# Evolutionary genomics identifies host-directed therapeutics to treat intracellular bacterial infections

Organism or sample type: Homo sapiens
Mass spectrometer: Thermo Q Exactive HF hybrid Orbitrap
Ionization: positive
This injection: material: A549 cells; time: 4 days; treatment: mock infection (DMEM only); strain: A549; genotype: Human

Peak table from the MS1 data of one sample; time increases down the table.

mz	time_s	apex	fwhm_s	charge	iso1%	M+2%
433.2442	299	6.5e5	7	-	-	-
302.1709	299	4.5e5	8	-	-	-
183.0763	299	3.3e5	15	-	-	-
258.1699	299	2.6e5	8	-	-	-
83.0604	300	2.6e6	3	-	-	-
134.1175	300	2.3e6	6	1	7	-
86.0964	300	1.9e6	3	1	10	-
368.0285	300	1.3e6	17	1	18	16
363.0495	300	9.2e5	17	-	-	-
178.1436	300	6.2e5	10	1	17	-
110.5217	300	3.2e5	13	-	-	-
434.3390	300	2.9e5	10	1	25	-
316.2844	300	2.8e5	10	1	35	-
196.1802	300	2.4e5	7	-	-	-
172.1695	300	2.3e5	13	-	-	-
104.0706	300	2.9e6	2	-	-	-
314.2072	300	8.8e5	8	-	-	-
267.1339	300	3.5e5	4	-	-	-
357.9998	300	2.8e5	5	-	-	-
214.1015	301	6.1e5	16	-	-	-
77.0390	301	3.6e5	3	-	-	-
212.0739	302	4.6e5	94	-	-	-
343.2954	302	6.5e5	3	1	24	-
508.3759	302	3.2e5	15	-	-	-
214.1473	302	2.7e5	16	-	-	-
312.1107	302	2.7e5	10	-	-	-
77.0390	303	4.0e5	2	-	-	-
86.0964	303	2.0e6	8	-	-	-
88.0757	303	7.8e5	51	-	-	-
214.0773	303	6.3e5	12	-	-	-
196.1590	303	2.7e5	12	-	-	-
187.1076	304	6.0e5	10	-	-	-
61.0398	305	1.1e6	39	-	-	-
73.0760	305	3.7e5	36	-	-	-
60.0576	305	2.7e5	8	-	-	-
104.0856	306	1.9e6	5	-	-	-
265.1216	306	1.1e6	4	-	-	-
104.1156	306	8.7e5	3	-	-	-
139.9632	306	4.6e5	53	-	-	-
329.8993	306	4.4e5	15	-	-	-
